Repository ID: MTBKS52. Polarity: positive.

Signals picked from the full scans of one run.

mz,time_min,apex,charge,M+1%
457.223,13.46,1.0e1,-,-
578.182,13.47,1.6e1,-,-
491.268,13.48,1.3e1,-,-
483.269,13.49,3.0e1,-,-
158.962,13.50,3.7e1,-,-
138.974,13.50,1.3e1,-,-
473.258,13.50,1.2e1,-,-
144.977,13.50,1.0e1,-,-
182.965,13.50,4.5e1,-,-
270.090,13.50,2.4e1,-,-
537.173,13.50,1.7e1,-,-
290.596,13.50,1.4e1,-,-
101.006,13.51,9.0e0,-,-
509.273,13.52,1.0e1,-,-
539.183,13.53,6.7e1,-,-
101.066,13.53,2.0e1,-,-
538.541,13.53,9.1e0,-,-
578.188,13.55,1.3e1,-,-
137.958,13.55,1.1e1,-,-
302.975,13.56,3.2e1,-,-
117.957,13.56,1.4e1,-,-
111.520,13.56,4.9e1,-,-
113.011,13.56,2.7e1,-,-
527.213,13.56,1.6e1,-,-
312.257,13.57,6.1e1,-,-
466.262,13.57,2.6e1,-,-
537.180,13.57,1.8e1,-,-
143.074,13.57,1.2e1,-,-
223.983,13.59,3.0e1,-,-
128.948,13.59,1.3e1,-,-
138.980,13.59,1.2e1,-,-
141.972,13.60,5.0e1,-,-
483.267,13.60,3.8e1,-,-
304.969,13.60,1.4e1,-,-
244.885,13.60,1.3e1,-,-
506.252,13.61,4.4e1,-,-
491.272,13.61,1.1e1,-,-
145.954,13.61,2.4e1,-,-
241.876,13.61,1.5e1,-,-
537.188,13.63,2.3e1,-,-
100.010,13.64,1.9e1,-,-
245.875,13.64,1.8e1,-,-
144.979,13.64,1.7e1,-,-
137.960,13.64,1.2e1,-,-
101.071,13.65,2.4e1,-,-
639.117,13.65,1.5e1,-,-
270.089,13.66,2.9e1,-,-
101.504,13.66,1.6e1,-,-
541.177,13.67,3.2e1,-,-
125.966,13.67,1.0e1,-,-
965.523,13.67,1.2e1,-,-
100.960,13.67,9.7e0,-,-
707.477,13.67,9.1e0,-,-
140.991,13.68,4.4e1,-,-
443.331,13.68,2.2e1,-,-
156.982,13.68,1.6e1,-,-
101.008,13.68,1.0e1,-,-
539.181,13.69,6.3e1,-,-
154.970,13.69,1.4e1,-,-
112.515,13.70,3.6e1,-,-
448.243,13.70,1.4e1,-,-
639.123,13.70,1.1e1,-,-
506.259,13.71,4.1e1,-,-
313.901,13.72,1.1e1,-,-
436.384,13.72,1.0e1,-,-
100.954,13.72,9.4e0,-,-
182.962,13.72,3.7e1,-,-
506.245,13.72,3.7e1,-,-
142.989,13.72,2.0e1,-,-
100.013,13.72,1.7e1,-,-
223.985,13.73,2.4e1,-,-
165.988,13.73,1.5e1,-,-
337.265,13.75,2.0e1,-,-
245.879,13.76,1.7e1,-,-
140.995,13.77,3.7e1,-,-
128.950,13.77,1.4e1,-,-
399.303,13.78,2.1e1,-,-
566.566,13.79,9.1e0,-,-
182.967,13.80,4.1e1,-,-
142.986,13.80,1.7e1,-,-
552.556,13.80,9.3e0,-,-
101.068,13.81,2.6e1,-,-
244.884,13.81,1.2e1,-,-
839.543,13.81,1.2e1,-,-
796.529,13.82,9.1e0,-,-
143.959,13.83,6.2e1,-,-
184.983,13.84,6.4e1,-,-
243.883,13.84,4.7e1,-,-
186.979,13.84,3.1e1,-,-
241.884,13.84,2.0e1,-,-
464.423,13.84,1.1e1,-,-
143.068,13.85,1.3e1,-,-
101.503,13.85,1.1e1,-,-
476.421,13.85,1.0e1,-,-
443.327,13.86,1.6e1,-,-
582.565,13.86,1.2e1,-,-
604.589,13.87,1.2e1,-,-
141.984,13.89,3.5e1,-,-
429.317,13.89,2.0e1,-,-
452.417,13.89,1.0e1,-,-
578.553,13.90,1.5e1,-,-
663.470,13.90,1.4e1,-,-
125.970,13.90,1.3e1,-,-
100.952,13.90,8.1e0,-,-
158.960,13.91,2.1e1,-,-
101.066,13.91,1.9e1,-,-
243.881,13.93,4.5e1,-,-
100.012,13.93,1.8e1,-,-
355.276,13.93,1.4e1,-,-
707.497,13.93,1.3e1,-,-
241.880,13.94,2.5e1,-,-
115.967,13.94,2.3e1,-,-
245.874,13.94,2.0e1,-,-
284.906,13.95,1.7e1,-,-
223.989,13.96,3.1e1,-,-
165.984,13.96,1.7e1,-,-
438.400,13.96,1.3e1,-,-
582.589,13.96,1.0e1,-,-
399.308,13.97,1.7e1,-,-
101.011,13.97,1.1e1,-,-
141.982,13.98,4.3e1,-,-
580.559,13.98,1.1e1,-,-
751.511,13.98,1.0e1,-,-
245.880,13.99,1.9e1,-,-
101.070,13.99,1.9e1,-,-
110.016,14.00,2.3e1,-,-
138.971,14.00,1.2e1,-,-
157.081,14.01,2.5e1,-,-
462.417,14.02,9.1e0,-,-
101.504,14.03,1.5e1,-,-
548.515,14.03,9.3e0,-,-
182.960,14.04,4.2e1,-,-
113.013,14.04,3.8e1,-,-
145.954,14.04,3.0e1,-,-
115.961,14.04,2.5e1,-,-
492.442,14.05,1.2e1,-,-
552.535,14.06,1.4e1,-,-
594.594,14.06,1.0e1,-,-
506.455,14.06,8.5e0,-,-
578.559,14.07,1.7e1,-,-
183.962,14.07,1.2e1,-,-
140.991,14.08,4.4e1,-,-
575.411,14.08,1.5e1,-,-
144.981,14.09,1.9e1,-,-
143.957,14.10,6.8e1,-,-
141.981,14.10,3.4e1,-,-
554.549,14.10,1.2e1,-,-
520.470,14.10,1.1e1,-,-
516.448,14.10,8.8e0,-,-
606.586,14.11,1.3e1,-,-
574.531,14.11,9.1e0,-,-
100.009,14.12,2.1e1,-,-
660.639,14.12,9.3e0,-,-
603.552,14.12,8.1e0,-,-
138.976,14.13,1.6e1,-,-
117.961,14.14,1.6e1,-,-
327.235,14.14,8.1e0,-,-
184.984,14.15,6.7e1,-,-
562.511,14.15,1.3e1,-,-
480.440,14.15,1.3e1,-,-
494.457,14.15,1.2e1,-,-
620.608,14.15,1.0e1,-,-
114.015,14.15,1.0e1,-,-
650.653,14.15,9.5e0,-,-
436.378,14.15,9.1e0,-,-
186.978,14.16,2.6e1,-,-
504.437,14.16,1.3e1,-,-
465.429,14.16,9.6e0,-,-
110.018,14.16,1.5e1,-,-
506.466,14.17,1.8e1,-,-
590.549,14.18,1.3e1,-,-
125.964,14.18,1.2e1,-,-
592.553,14.18,1.1e1,-,-
505.249,14.19,5.4e1,-,-
182.960,14.19,4.3e1,-,-
111.518,14.20,5.6e1,-,-
223.988,14.20,2.9e1,-,-
524.511,14.20,1.2e1,-,-
510.497,14.20,1.0e1,-,-
141.980,14.21,4.4e1,-,-
156.995,14.21,1.0e1,-,-
256.915,14.21,9.1e0,-,-
241.878,14.22,2.1e1,-,-
487.360,14.22,1.9e1,-,-
564.533,14.22,1.7e1,-,-
138.972,14.22,1.5e1,-,-
143.062,14.22,1.1e1,-,-
526.520,14.23,1.3e1,-,-
137.963,14.23,1.3e1,-,-
157.079,14.24,2.0e1,-,-
468.448,14.24,1.5e1,-,-
144.982,14.25,2.1e1,-,-
110.016,14.25,1.9e1,-,-
290.602,14.25,9.1e0,-,-
558.482,14.25,9.1e0,-,-
506.247,14.26,3.0e1,-,-
594.579,14.26,1.9e1,-,-
578.556,14.26,1.6e1,-,-
112.515,14.27,3.3e1,-,-
100.011,14.27,2.1e1,-,-
